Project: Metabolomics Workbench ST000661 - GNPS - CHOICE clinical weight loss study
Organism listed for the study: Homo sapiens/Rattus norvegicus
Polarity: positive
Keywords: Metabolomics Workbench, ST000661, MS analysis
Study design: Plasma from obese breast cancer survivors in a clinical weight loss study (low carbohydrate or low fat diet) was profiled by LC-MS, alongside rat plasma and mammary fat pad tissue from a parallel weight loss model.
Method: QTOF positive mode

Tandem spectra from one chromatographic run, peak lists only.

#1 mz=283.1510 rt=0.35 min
114.9617 = 100, 265.1095 = 93, 247.0968 = 91, 219.1010 = 56, 171.0242 = 34, 223.1083 = 20, 227.0862 = 19, 223.0728 = 19, 240.1225 = 18, 222.1122 = 16, 237.1134 = 14, 149.0973 = 14, 229.0869 = 13, 166.0489 = 13, 182.0456 = 13, 224.0945 = 13, 177.0896 = 13, 164.0343 = 13, 205.0847 = 13, 201.0912 = 12, 265.0648 = 11, 224.0539 = 11

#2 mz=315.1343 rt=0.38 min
315.1313 = 100, 150.9784 = 57, 227.1192 = 26, 232.9915 = 21, 287.1401 = 20, 254.9729 = 17, 255.1110 = 14, 240.0863 = 11, 297.1351 = 8, 232.9778 = 7, 116.8906 = 6, 233.0575 = 5, 210.0863 = 5, 114.8909 = 5, 187.0730 = 5, 217.0691 = 5, 169.0988 = 4, 269.1480 = 4, 145.1087 = 4, 212.0965 = 3, 210.1125 = 3, 135.0031 = 3

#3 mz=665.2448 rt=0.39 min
371.0654 = 100, 567.0208 = 60, 469.0421 = 57, 665.2411 = 35, 387.0634 = 20, 566.9390 = 17, 567.1064 = 14, 567.1964 = 13, 136.9405 = 12, 315.1011 = 12, 484.9227 = 11, 485.1926 = 11, 316.9145 = 11, 222.9879 = 10, 318.9174 = 9, 604.9381 = 8, 506.9496 = 8, 387.0931 = 8, 294.8720 = 8, 564.9370 = 8, 220.9424 = 8, 234.9194 = 7

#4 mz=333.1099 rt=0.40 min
136.9406 = 100, 234.9175 = 49, 333.1116 = 3, 234.1790 = 1

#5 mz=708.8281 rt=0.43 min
610.8511 = 100, 512.8743 = 81, 332.8940 = 74, 316.9200 = 69, 234.9170 = 51, 708.8265 = 47, 414.8983 = 43, 136.9399 = 22, 528.8472 = 16, 218.9431 = 16, 430.8689 = 7, 610.7703 = 3, 626.8219 = 3, 512.7673 = 2, 315.9249 = 2, 176.8735 = 1, 316.8324 = 1

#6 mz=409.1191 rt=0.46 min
409.1196 = 100, 310.8453 = 4, 112.8952 = 2, 176.8728 = 2, 391.0659 = 2, 349.1153 = 1, 212.8700 = 1, 212.9739 = 1, 324.0146 = 1, 136.9407 = 1, 391.1155 = 1, 349.0217 = 1, 176.8862 = 1, 114.8930 = 1, 136.9765 = 1, 94.9294 = 1, 206.8967 = 1, 310.9554 = 1, 327.0592 = 1, 132.8941 = 1, 310.9388 = 1

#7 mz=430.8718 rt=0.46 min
234.9172 = 100, 136.9406 = 84, 332.8950 = 59, 430.8751 = 8, 145.1003 = 4, 176.8783 = 3, 234.1837 = 3, 234.9434 = 3, 272.9465 = 2, 333.1017 = 2, 355.2661 = 2, 159.1152 = 1, 261.1824 = 1, 338.3225 = 1, 332.9292 = 1

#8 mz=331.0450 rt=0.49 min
331.0432 = 100, 287.0530 = 38, 225.0530 = 22, 269.0462 = 21, 207.0442 = 18, 270.9480 = 18, 181.0640 = 12, 251.0347 = 9, 195.0428 = 6, 183.0412 = 6, 285.1845 = 5, 313.1780 = 5, 243.0631 = 4, 154.0198 = 3, 163.0545 = 3, 128.0034 = 3, 267.1729 = 3, 135.0188 = 2, 227.0352 = 2, 179.0539 = 2, 241.0488 = 2, 91.0587 = 2

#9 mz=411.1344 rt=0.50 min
217.0180 = 100, 411.1353 = 39, 375.1517 = 2, 217.1536 = 2, 329.0919 = 2, 174.9666 = 1

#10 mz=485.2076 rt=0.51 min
485.2024 = 100, 383.9608 = 12, 466.9666 = 11, 116.9670 = 9, 443.9852 = 9, 124.9881 = 7, 444.0000 = 4

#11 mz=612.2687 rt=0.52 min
612.2657 = 100, 553.1974 = 36, 552.1193 = 6, 237.0810 = 5, 418.1753 = 5, 195.0352 = 4, 355.0721 = 1, 594.2272 = 1, 552.2072 = 1, 296.0708 = 1, 377.2653 = 1, 594.2495 = 1, 569.1799 = 1, 552.0928 = 1, 232.9888 = 1, 417.1762 = 1, 104.1059 = 1, 347.0173 = 1, 226.1909 = 1, 86.1011 = 1

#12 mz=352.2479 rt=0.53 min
352.2522 = 100, 317.2119 = 81, 275.2002 = 68, 271.2047 = 63, 335.2205 = 51, 289.2185 = 47, 299.2000 = 43, 253.1967 = 34, 197.1310 = 26, 201.1600 = 19, 121.1005 = 17, 229.1948 = 17, 243.2108 = 15, 133.1006 = 15, 183.1161 = 12, 181.1221 = 12, 306.2125 = 11, 211.1431 = 11, 145.1019 = 10, 159.1177 = 10, 167.1083 = 10, 155.0872 = 9

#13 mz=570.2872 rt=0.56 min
195.0359 = 100, 570.2888 = 60, 116.9684 = 13, 376.2600 = 2, 134.9784 = 2, 152.9877 = 1

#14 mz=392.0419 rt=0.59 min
376.2593 = 100, 332.0491 = 13, 302.1852 = 10, 331.0410 = 2, 198.0391 = 2

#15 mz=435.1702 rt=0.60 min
435.1688 = 100, 229.0014 = 62, 183.0420 = 26, 376.2592 = 23, 165.0298 = 20, 379.1054 = 12, 117.0109 = 10, 147.0205 = 8, 59.0632 = 6, 159.0216 = 4, 417.1555 = 3, 135.0202 = 2, 302.1870 = 2, 215.0829 = 2, 82.9901 = 2, 129.0102 = 2, 198.9886 = 2, 353.1420 = 1, 83.0496 = 1, 116.9654 = 1, 147.1187 = 1, 211.0552 = 1

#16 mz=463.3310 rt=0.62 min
376.2596 = 100, 463.3253 = 74, 195.0369 = 13, 427.3126 = 9, 301.2086 = 7, 116.9689 = 6, 445.0151 = 5, 407.1056 = 5, 88.0786 = 4, 269.1382 = 4, 445.3261 = 4, 293.2005 = 3, 196.0373 = 3, 384.9664 = 3, 445.3089 = 1, 377.2682 = 1

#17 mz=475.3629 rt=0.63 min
475.3654 = 100, 376.2596 = 63, 415.2058 = 15, 415.1803 = 13, 397.1737 = 10, 100.1130 = 8, 415.2725 = 5, 275.1756 = 3, 299.1976 = 3, 298.1879 = 2, 338.1626 = 2, 415.0326 = 2, 293.1839 = 2, 119.0857 = 2, 457.3325 = 2, 195.0458 = 2, 59.0639 = 2, 355.1517 = 2, 83.0891 = 2, 100.1246 = 1, 457.1884 = 1, 416.2160 = 1

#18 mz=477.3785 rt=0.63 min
477.3771 = 100, 376.2591 = 31, 417.1991 = 30, 399.1846 = 29, 102.1283 = 25, 339.1678 = 21, 301.2142 = 14, 255.2124 = 9, 195.0330 = 8, 300.2015 = 8, 417.2280 = 7, 376.2872 = 5, 283.2052 = 5, 373.2117 = 4, 459.3046 = 4, 331.0500 = 4, 101.0735 = 4, 377.2577 = 4, 418.2344 = 4, 378.2675 = 4, 299.2030 = 3, 253.1910 = 3

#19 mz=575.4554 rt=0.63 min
575.4537 = 100, 558.2034 = 50, 497.1542 = 45, 142.1582 = 41, 200.2011 = 40, 502.1379 = 33, 376.2584 = 30, 515.1632 = 17, 529.3299 = 14, 381.2590 = 11, 311.2080 = 11, 317.1646 = 8, 446.0771 = 7, 184.0735 = 6, 485.1547 = 6, 516.2194 = 5, 456.1025 = 4, 557.3471 = 4, 516.1281 = 3, 498.1614 = 3, 277.1478 = 3, 104.1105 = 3

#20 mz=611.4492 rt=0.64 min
611.4517 = 100, 376.2598 = 53, 219.1735 = 38, 551.2078 = 20, 195.0352 = 13, 236.1402 = 10, 569.2119 = 7, 533.1738 = 5, 293.0081 = 5, 232.9822 = 5, 398.2344 = 5, 377.2832 = 4, 533.1925 = 3, 417.2072 = 3, 551.1928 = 3, 59.0624 = 3, 196.0400 = 3, 293.1848 = 3, 235.2001 = 2, 415.2238 = 2, 357.2086 = 2, 356.0771 = 2

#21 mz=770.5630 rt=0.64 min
377.2624 = 100, 376.2604 = 58, 394.2903 = 57, 378.2658 = 55, 393.2864 = 36, 395.2927 = 31, 753.5166 = 17, 394.0700 = 2, 376.0746 = 2, 735.3893 = 2, 377.1647 = 2, 435.1724 = 1, 393.0507 = 1, 582.8618 = 1, 398.2563 = 1, 376.2289 = 1, 414.2252 = 1

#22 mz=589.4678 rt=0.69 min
589.4683 = 100, 214.2154 = 31, 156.1739 = 31, 376.2605 = 20, 214.1557 = 7, 195.0347 = 4, 395.0716 = 4, 529.2173 = 4, 571.3491 = 3, 469.2625 = 3, 571.3708 = 3, 571.4376 = 2, 201.0435 = 2, 529.1738 = 2, 571.2119 = 2, 395.2323 = 2, 529.2441 = 2, 529.2900 = 1, 529.3205 = 1, 214.1187 = 1, 453.2744 = 1, 571.1760 = 1

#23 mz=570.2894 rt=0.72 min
195.0356 = 100, 570.2879 = 73, 116.9685 = 11, 134.9778 = 2, 376.2592 = 2, 152.9885 = 1

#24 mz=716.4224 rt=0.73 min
639.3735 = 100, 716.4202 = 68, 675.3962 = 64, 657.3794 = 59, 693.4078 = 23, 595.3817 = 20, 613.3873 = 15, 339.1661 = 14, 398.2384 = 13, 698.1657 = 12, 337.1461 = 9, 639.3314 = 9, 657.4153 = 9, 302.2159 = 9, 301.2157 = 8, 656.1658 = 7, 656.3289 = 6, 195.0364 = 5, 357.1756 = 5, 638.3679 = 5, 301.2342 = 4, 285.1827 = 4

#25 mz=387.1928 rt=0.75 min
331.1309 = 100, 387.1940 = 91, 175.0151 = 40, 275.0680 = 12, 231.0782 = 6, 227.0469 = 3, 370.1882 = 2, 83.0513 = 2, 314.1256 = 2, 71.0509 = 1, 101.0602 = 1, 147.1164 = 1, 195.0364 = 1, 57.0743 = 1

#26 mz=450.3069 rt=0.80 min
409.1766 = 100, 450.3094 = 44, 397.3097 = 16, 296.1998 = 9, 432.8870 = 7, 433.1517 = 6, 210.9457 = 4, 59.0646 = 4, 415.3171 = 4, 320.9186 = 4, 299.1988 = 4, 256.1666 = 3, 433.3214 = 3, 432.2624 = 3, 394.0874 = 3, 390.2723 = 2, 355.2513 = 2, 405.1464 = 2, 432.3489 = 2, 409.2206 = 2, 159.1164 = 2, 324.1922 = 2

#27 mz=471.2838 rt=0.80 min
471.2822 = 100, 453.2693 = 34, 195.0375 = 15, 425.3148 = 11, 411.0392 = 10, 435.2605 = 10, 398.1673 = 7, 277.1890 = 6, 217.0163 = 5, 453.1213 = 5, 453.2970 = 4, 436.3221 = 4, 411.1495 = 4, 411.2696 = 4, 348.9978 = 3, 342.0989 = 3, 342.1172 = 3, 327.1286 = 3, 236.0676 = 3, 277.2407 = 3, 453.1604 = 3, 435.2744 = 3

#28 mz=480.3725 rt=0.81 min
409.3116 = 100, 480.3676 = 97, 427.3239 = 69, 463.1663 = 65, 407.1009 = 43, 339.1635 = 30, 439.2234 = 29, 445.3298 = 26, 398.2035 = 26, 439.1687 = 20, 195.0372 = 12, 463.2052 = 10, 421.1659 = 10, 224.1746 = 9, 371.1539 = 8, 462.3184 = 8, 351.0392 = 7, 380.1864 = 7, 409.3509 = 7, 391.2969 = 7, 351.0471 = 7, 223.0718 = 7

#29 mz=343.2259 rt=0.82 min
163.0738 = 100, 343.2251 = 77, 325.1958 = 21, 105.0338 = 21, 325.1718 = 20, 283.1112 = 9, 162.9882 = 5, 301.1158 = 4, 119.0495 = 3, 325.2161 = 2, 325.2429 = 2, 77.0444 = 2, 255.1102 = 2, 227.1392 = 2

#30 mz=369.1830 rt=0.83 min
313.1195 = 100, 369.1820 = 60, 257.0601 = 10, 193.0842 = 8, 83.0501 = 7, 227.0460 = 6, 279.0103 = 6, 175.0167 = 6, 313.0965 = 5, 83.0544 = 5, 193.0231 = 4, 55.0558 = 4, 121.0667 = 2, 83.0615 = 2, 129.0716 = 2, 127.0872 = 2, 195.0370 = 2, 116.9815 = 2, 105.0741 = 1, 147.1172 = 1, 123.1162 = 1, 121.1022 = 1

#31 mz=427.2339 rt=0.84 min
427.2344 = 100, 59.0644 = 32, 232.9922 = 22, 233.1147 = 4, 233.0113 = 4

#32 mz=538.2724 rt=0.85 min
538.2662 = 100, 451.1608 = 94, 493.2080 = 49, 331.1303 = 36, 395.1017 = 30, 433.1554 = 24, 387.1889 = 13, 175.0223 = 7, 377.0928 = 6, 321.0348 = 6, 196.0460 = 6, 195.0358 = 6, 217.0253 = 5, 493.2506 = 4, 152.9938 = 2, 369.1742 = 2, 147.0240 = 1

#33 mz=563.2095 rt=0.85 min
195.0352 = 100, 116.9679 = 13, 59.0659 = 10, 369.0455 = 8, 526.9015 = 6, 371.0726 = 5, 403.1085 = 4, 134.9816 = 4, 545.1506 = 3, 371.0481 = 2, 503.2018 = 1, 114.9513 = 1

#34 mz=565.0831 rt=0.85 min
371.0544 = 100, 195.0359 = 25, 329.0066 = 15, 565.0835 = 9, 268.9482 = 5, 310.9968 = 4, 353.0439 = 4, 116.9706 = 3, 295.0066 = 2, 184.8553 = 1

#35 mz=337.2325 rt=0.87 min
337.2355 = 100, 277.0245 = 11, 279.0968 = 7, 216.9509 = 4, 201.0372 = 4, 201.0462 = 4, 302.2367 = 4, 131.0844 = 3, 146.1086 = 3, 59.0679 = 3, 302.2135 = 3, 236.1412 = 2, 133.1036 = 2, 256.2125 = 2, 274.2216 = 1

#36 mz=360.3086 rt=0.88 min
163.0751 = 100, 105.0342 = 17, 343.1562 = 13, 77.0412 = 1

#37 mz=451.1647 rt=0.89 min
451.1646 = 100, 395.1023 = 42, 331.1304 = 36, 387.1956 = 15, 433.1521 = 13, 175.0150 = 12, 377.0942 = 11, 165.0309 = 6, 275.0676 = 5, 339.0422 = 4, 147.0219 = 4, 313.1205 = 3, 117.0108 = 3, 321.0386 = 3, 227.0467 = 2, 369.1808 = 2, 275.0854 = 2, 390.9730 = 2, 231.0780 = 2, 181.0256 = 2, 321.0259 = 2, 135.0192 = 2

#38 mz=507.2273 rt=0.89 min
451.1642 = 100, 395.1028 = 19, 507.2298 = 16, 387.1816 = 16, 377.1016 = 9, 433.1527 = 7, 433.1667 = 6, 195.0368 = 4, 331.1531 = 3, 331.1344 = 2, 270.9076 = 1

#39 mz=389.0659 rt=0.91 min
195.0356 = 100, 116.9682 = 33, 371.0539 = 17, 389.0654 = 5, 134.9781 = 5, 152.9891 = 2, 329.0065 = 2

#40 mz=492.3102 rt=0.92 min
492.3089 = 100, 184.0717 = 25, 474.3020 = 10, 104.1078 = 4, 309.2448 = 3, 395.0939 = 2, 195.0343 = 2, 346.0205 = 2, 390.9782 = 2, 447.2248 = 1, 474.3241 = 1, 490.7649 = 1, 475.2051 = 1, 439.3086 = 1, 433.1862 = 1, 432.0156 = 1, 166.0649 = 1, 184.0948 = 1, 395.1262 = 1, 432.1820 = 1

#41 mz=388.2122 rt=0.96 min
371.1988 = 100, 388.2116 = 99, 315.1330 = 72, 175.0176 = 36, 163.0734 = 20, 195.0321 = 15, 370.0329 = 8, 347.0306 = 8, 116.9711 = 5, 259.0726 = 4, 371.3121 = 4, 89.0656 = 4, 196.0397 = 4, 148.8884 = 3, 101.0595 = 2, 241.0719 = 2, 116.9877 = 1

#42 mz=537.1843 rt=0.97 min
195.0360 = 100, 537.1809 = 13, 116.9683 = 12, 481.1765 = 6, 134.9792 = 2, 152.9900 = 2, 425.1156 = 2, 476.8559 = 1, 477.0407 = 1, 372.9543 = 1

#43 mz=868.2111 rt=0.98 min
614.1619 = 100, 868.2094 = 87, 808.1913 = 68, 674.1848 = 20, 559.1440 = 6, 570.1703 = 5, 632.1711 = 4, 560.1526 = 2, 511.1553 = 1, 617.9991 = 1, 555.1415 = 1

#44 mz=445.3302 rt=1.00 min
445.3349 = 100, 195.0343 = 58, 409.3074 = 29, 367.1674 = 14, 116.9687 = 14, 299.0004 = 13, 427.3082 = 12, 384.9574 = 11, 428.3454 = 8, 400.2207 = 7, 367.2188 = 7, 362.1437 = 7, 220.9728 = 6, 59.0733 = 4, 427.3292 = 4, 149.0961 = 4, 163.1449 = 2, 59.0636 = 1

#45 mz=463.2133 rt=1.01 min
463.2188 = 100, 444.9899 = 24, 195.0373 = 23, 59.0629 = 22, 433.1940 = 14, 384.9566 = 12, 323.1818 = 7, 227.0276 = 6, 403.1567 = 6, 269.0506 = 5, 147.1172 = 5, 117.0138 = 4, 421.9263 = 4, 403.2176 = 4, 165.0313 = 4, 59.0744 = 4, 204.9145 = 1

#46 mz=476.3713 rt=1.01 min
423.3258 = 100, 459.3432 = 57, 441.3380 = 42, 476.3676 = 40, 269.1921 = 25, 335.2686 = 16, 405.3110 = 16, 399.1913 = 16, 387.3044 = 15, 195.0342 = 13, 255.2116 = 12, 459.2776 = 10, 253.1965 = 9, 251.1792 = 7, 405.3349 = 7, 159.1193 = 6, 377.2831 = 4, 277.1453 = 4, 199.1472 = 3, 147.1138 = 3, 127.0840 = 2, 116.9624 = 2

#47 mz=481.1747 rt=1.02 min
481.1744 = 100, 425.1148 = 64, 195.0418 = 19, 369.0519 = 8, 369.1806 = 5, 181.0254 = 4, 165.0300 = 4, 331.1384 = 4, 227.0443 = 3, 83.0533 = 2, 313.1216 = 2, 313.1071 = 2, 479.6646 = 1, 175.0129 = 1, 59.0663 = 1, 227.0510 = 1

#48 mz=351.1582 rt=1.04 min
277.0861 = 100, 193.0634 = 49, 231.0802 = 19, 259.0756 = 18, 221.0971 = 10, 351.1581 = 9, 133.0321 = 8, 235.0790 = 7, 149.0270 = 7, 295.0998 = 6, 59.0702 = 5, 233.0973 = 5, 203.0873 = 5, 127.0818 = 4, 233.0704 = 3, 233.0579 = 2, 218.0856 = 2

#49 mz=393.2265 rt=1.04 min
376.2591 = 100, 149.0228 = 35, 302.1881 = 10, 209.1299 = 8, 293.1852 = 7, 195.0375 = 6, 292.1951 = 5, 309.2015 = 4, 232.9839 = 3, 219.1719 = 3, 167.0376 = 3, 113.1339 = 3, 332.9380 = 3, 302.2156 = 3, 249.1681 = 2, 115.0778 = 2, 217.0152 = 1, 116.9676 = 1, 71.0864 = 1, 149.8176 = 1

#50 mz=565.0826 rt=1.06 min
371.0541 = 100, 195.0358 = 27, 329.0074 = 16, 565.0854 = 10, 310.9953 = 6, 268.9494 = 4, 116.9681 = 4, 353.0461 = 3, 294.9998 = 1

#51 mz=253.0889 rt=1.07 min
195.0356 = 100, 116.9681 = 81, 59.0637 = 46, 253.0881 = 11, 134.9784 = 8, 114.9532 = 3, 88.9385 = 3, 152.9885 = 3, 127.0890 = 1, 211.1149 = 1, 92.9342 = 1, 194.9852 = 1

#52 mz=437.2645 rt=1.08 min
256.9722 = 100, 377.1275 = 92, 395.2198 = 88, 59.0636 = 87, 377.2141 = 67, 437.2604 = 62, 261.0411 = 53, 308.2006 = 35, 274.9697 = 24, 355.2997 = 19, 324.2942 = 18, 377.2040 = 16, 195.0384 = 14, 345.1824 = 9, 84.0817 = 5

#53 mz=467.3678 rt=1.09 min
272.2595 = 100, 273.1435 = 96, 413.3311 = 74, 449.3326 = 72, 195.0334 = 71, 431.3148 = 60, 431.3625 = 60, 426.2208 = 60, 273.2629 = 48, 403.3559 = 44, 449.0267 = 31, 449.0536 = 31, 79.0557 = 26, 119.0881 = 16, 431.3398 = 15, 408.1779 = 15, 121.0969 = 8

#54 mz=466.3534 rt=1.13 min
466.3536 = 100, 272.2545 = 19, 207.0353 = 9, 85.0261 = 6, 365.1489 = 6, 69.0814 = 4, 425.1334 = 3, 97.1193 = 3

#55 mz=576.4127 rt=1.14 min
576.4086 = 100, 518.3268 = 85, 184.0721 = 34, 559.3855 = 15, 516.3196 = 10, 516.2571 = 6, 277.2126 = 5, 104.1081 = 5, 89.0657 = 4, 500.2991 = 3, 259.1991 = 3, 456.0827 = 3, 447.2658 = 3, 535.1561 = 2, 125.0062 = 2, 121.0633 = 2, 104.1189 = 2, 91.0606 = 1, 177.1153 = 1, 149.0191 = 1, 531.1904 = 1, 195.0367 = 1

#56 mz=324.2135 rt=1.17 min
324.2126 = 100, 149.0236 = 99, 279.1617 = 63, 279.0969 = 25, 139.0129 = 24, 223.1096 = 23, 195.0333 = 21, 130.1637 = 12, 121.0285 = 6

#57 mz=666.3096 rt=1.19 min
666.3077 = 100, 606.2850 = 37, 367.1937 = 16, 550.2597 = 10, 104.1073 = 5, 503.1866 = 5, 547.2142 = 3, 423.2202 = 2, 162.9456 = 1, 563.1341 = 1, 296.0547 = 1, 487.1901 = 1, 664.2128 = 1, 282.0385 = 1, 366.0470 = 1, 566.3170 = 1, 491.1736 = 1, 664.1847 = 1

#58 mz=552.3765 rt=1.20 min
494.3256 = 100, 184.0729 = 23, 552.3775 = 9, 476.3114 = 8, 104.1083 = 6, 522.7858 = 4, 492.7508 = 4, 240.1053 = 3, 337.2657 = 2, 517.3035 = 2, 86.0955 = 1, 517.3909 = 1

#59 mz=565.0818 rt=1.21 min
371.0548 = 100, 195.0358 = 25, 329.0077 = 16, 565.0869 = 10, 310.9949 = 6, 116.9688 = 4, 268.9480 = 3, 353.0469 = 3, 369.8897 = 2, 294.9996 = 2, 252.9533 = 1, 270.9631 = 1

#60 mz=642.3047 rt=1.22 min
642.3086 = 100, 582.2876 = 24, 343.1952 = 10, 526.2625 = 8, 479.1871 = 5, 104.1089 = 4, 523.2134 = 3, 463.1953 = 2, 467.1817 = 2, 296.0539 = 2, 399.2152 = 1, 606.2880 = 1, 162.9464 = 1, 526.3045 = 1, 282.0439 = 1, 367.1925 = 1, 86.0975 = 1, 481.1991 = 1, 436.1002 = 1
